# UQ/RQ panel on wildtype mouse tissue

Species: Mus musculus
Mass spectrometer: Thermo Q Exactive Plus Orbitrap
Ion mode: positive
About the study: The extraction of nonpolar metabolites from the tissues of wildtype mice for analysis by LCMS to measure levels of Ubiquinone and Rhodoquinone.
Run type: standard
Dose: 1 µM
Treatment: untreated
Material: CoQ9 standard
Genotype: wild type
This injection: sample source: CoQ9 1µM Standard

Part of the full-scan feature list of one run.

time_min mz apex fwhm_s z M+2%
8.70 931.682 9.1e4 41 - -
8.70 866.691 7.3e4 42 - -
8.70 925.703 7.2e4 14 - -
8.70 841.694 5.2e4 56 - -
8.70 799.579 4.7e4 9 1 -
8.70 879.651 4.6e4 4 - -
8.70 839.666 4.4e4 4 - -
8.70 903.644 3.9e4 3 - -
8.70 785.572 3.9e4 22 - -
8.70 890.658 4.3e4 22 - -
8.75 879.651 5.6e4 7 - -
8.75 839.667 3.8e4 5 - -
8.75 953.723 3.6e4 6 1 -
8.75 903.645 3.6e4 2 1 -
8.76 899.736 4.5e4 2 - -
8.76 926.706 4.3e4 3 - -
8.76 916.680 4.1e4 1 - -
8.76 863.656 4.0e4 1 - -
8.78 925.716 5.1e4 2 - -
8.81 903.647 3.8e4 2 - -
8.82 895.730 3.6e5 312 - -
8.82 919.728 2.3e5 312 - -
8.82 894.720 2.0e5 284 - -
8.82 923.761 1.2e5 33 1 -
8.82 886.705 7.1e4 42 - -
8.82 871.736 6.7e4 61 - -
8.82 943.720 5.2e4 52 - -
8.82 929.675 4.5e4 7 - -
8.82 799.577 4.2e4 29 1 -
8.82 811.577 4.1e4 10 - -
8.82 863.648 4.1e4 6 - -
8.82 945.717 3.9e4 8 - -
8.82 926.705 3.8e4 3 - -
8.82 890.659 3.8e4 5 - -
8.82 928.711 3.6e4 10 - -
8.83 927.696 4.0e4 2 - -
8.87 879.653 4.8e4 2 1 -
8.90 863.651 4.4e4 2 - -
8.90 879.650 4.3e4 4 - -
8.92 926.701 4.6e4 11 - -
8.93 863.646 4.1e4 5 - -
8.94 899.726 4.0e4 2 - -
8.96 813.603 3.8e4 2 - -
9.03 879.650 4.9e4 15 - -
9.06 889.676 8.9e4 251 - -
9.06 855.644 4.4e4 13 1 -
9.06 953.722 4.2e4 12 1 56
9.06 610.596 3.8e4 6 1 -
9.06 787.585 3.7e4 19 - -
9.06 893.714 3.4e5 312 - -
9.06 896.735 1.9e5 321 - -
9.06 940.745 5.9e4 42 - -
9.06 927.703 5.4e4 24 1 -
9.06 929.675 4.6e4 16 - -
9.06 890.659 4.4e4 19 - -
9.06 785.575 3.9e4 6 1 -
9.06 726.460 3.9e4 50 - -
9.06 839.668 3.6e4 3 - -
9.06 947.686 3.7e4 1 1 -
9.07 813.608 4.1e4 12 - -
9.08 926.703 4.2e4 12 - -
9.08 811.577 3.9e4 15 - -
9.09 925.693 7.0e4 2 - -
9.09 899.734 4.6e4 2 - -
9.09 903.644 4.1e4 3 - -
9.09 621.434 3.6e4 15 1 -
9.10 925.712 5.4e4 3 - -
9.14 903.649 3.8e4 3 - -
9.16 925.696 6.5e4 3 - -
9.18 947.690 4.1e4 2 - -
9.19 899.750 3.8e4 2 - -
9.22 839.665 4.0e4 11 - -
9.23 925.706 6.4e4 4 - -
9.23 916.696 4.7e4 1 - -
9.24 899.729 4.5e4 6 - -
9.24 953.719 4.0e4 12 - -
9.24 890.666 3.8e4 2 - -
9.24 947.696 3.8e4 4 - -
9.24 858.672 3.6e4 14 - -
9.29 925.719 5.5e4 1 - -
9.30 879.651 4.9e4 19 - -
9.30 811.582 4.1e4 4 - -
9.30 863.648 4.9e4 16 - -
9.30 813.609 4.1e4 16 - -
9.31 914.728 7.7e4 19 - -
9.31 773.569 4.2e4 7 - -
9.31 945.727 4.2e4 11 - -
9.31 610.596 4.2e4 15 - -
9.31 601.519 3.8e4 9 - -
9.31 923.761 1.5e5 24 - -
9.31 925.697 8.1e4 2 1 -
9.31 887.693 7.4e4 18 - -
9.31 941.725 6.9e4 8 - -
9.31 949.690 6.2e4 12 1 94
9.31 929.676 5.6e4 33 - -
9.31 799.579 4.8e4 8 1 -
9.31 855.641 4.7e4 13 - -
9.31 785.574 4.4e4 10 1 -
9.34 837.607 3.8e4 3 - -
9.34 928.715 3.7e4 14 - -
9.34 899.724 4.1e4 3 - -
9.35 947.695 4.1e4 5 - -
9.35 839.665 4.0e4 6 - -
9.35 890.689 3.6e4 2 - -
9.36 925.716 6.0e4 3 - -
9.36 899.745 3.6e4 2 - -
9.36 610.598 3.6e4 4 - -
9.40 941.727 4.9e4 3 1 -
9.43 947.686 4.0e4 2 - -
9.43 839.656 3.9e4 2 - -
9.43 785.580 3.6e4 2 - -
9.45 801.598 3.6e4 5 - -
9.45 841.693 4.9e4 17 - -
9.45 785.574 3.9e4 10 - -
9.45 945.726 3.7e4 13 - -
9.45 709.510 3.8e4 16 - -
9.45 811.580 3.6e4 6 - -
9.47 916.690 4.7e4 55 - -
9.47 787.586 4.0e4 26 - -
9.47 813.605 4.2e4 5 - -
9.47 610.597 3.9e4 7 - -
9.48 903.669 3.7e4 4 - -
9.49 927.703 5.4e4 19 - -
9.49 863.652 4.6e4 5 - -
9.49 839.667 3.8e4 6 - -
9.49 855.641 3.6e4 6 - -
9.50 924.766 7.4e4 4 - -
9.50 925.714 7.2e4 7 - -
9.50 941.725 5.9e4 8 - -
9.50 949.687 4.6e4 19 - -
9.50 903.646 4.2e4 7 - -
9.50 926.705 3.9e4 12 - -
9.50 840.678 3.8e4 10 - -
9.50 837.603 3.8e4 5 - -
9.50 799.576 4.3e4 10 - -
9.50 890.662 3.7e4 8 - -
9.51 801.602 3.9e4 4 - -
9.51 947.690 4.0e4 3 - -
9.51 928.715 3.7e4 4 - -
9.52 899.750 3.6e4 1 - -
9.54 785.581 3.8e4 2 - -
9.54 811.574 3.6e4 3 - -
9.55 863.648 4.9e4 2 1 -
9.55 610.596 3.6e4 2 - -
9.55 925.695 5.5e4 3 - -
9.59 855.646 3.6e4 2 - -
9.59 785.571 3.8e4 6 - -
9.60 925.697 5.1e4 1 - -
9.60 879.651 4.3e4 5 1 -
9.60 839.661 3.6e4 4 - -
9.60 863.650 3.6e4 8 - -
9.61 941.729 4.9e4 9 1 -
9.62 899.731 3.9e4 4 - -
9.65 899.750 4.0e4 1 - -
9.65 855.642 3.8e4 2 1 -
9.65 813.600 3.6e4 1 - -
9.66 924.763 5.0e4 3 - -
9.68 925.696 5.8e4 4 - -
9.68 887.695 5.6e4 7 - -
9.68 799.583 3.9e4 2 1 -
9.68 899.727 3.7e4 1 - -
9.68 925.715 4.8e4 1 - -
9.68 871.743 4.1e4 3 - -
9.70 882.669 4.8e4 2 - -
9.70 652.450 4.2e4 2 1 -
9.70 650.436 3.7e4 2 - -
9.70 914.762 3.6e4 1 - -
9.72 883.699 3.8e4 1 - -
9.72 632.775 5.6e4 2 1 -
9.72 760.578 3.6e4 2 - -
9.72 631.781 3.8e4 2 - -
9.74 814.643 4.2e4 5 - -
9.75 601.524 4.9e4 9 1 -
9.76 786.601 5.4e4 10 - -
9.76 788.619 5.2e4 9 - -
10.02 909.546 4.4e4 5 1 -
10.41 647.460 8.1e4 4 1 11
10.61 663.455 1.1e6 0 1 12
10.61 647.460 6.4e5 0 1 11
10.61 680.482 1.6e5 0 1 -
10.61 708.509 1.3e5 1 1 -
10.61 750.407 5.3e4 1 - -
10.70 647.460 1.2e5 4 1 13
10.71 663.455 2.1e5 6 - -
10.81 701.410 4.6e4 6 1 -
10.90 647.460 6.8e4 6 1 -
11.09 663.455 1.1e6 0 1 12
11.09 647.460 6.2e5 0 1 12
11.09 680.482 1.7e5 1 1 -
11.09 708.510 1.3e5 1 1 -
11.12 701.410 4.8e4 5 1 -
11.17 647.460 8.5e4 4 - -
11.19 663.455 2.0e5 6 - -
11.19 648.464 4.3e4 4 1 -
11.35 647.460 9.1e4 3 1 -
11.36 663.455 2.0e5 7 1 -
11.46 701.411 5.2e4 4 1 -
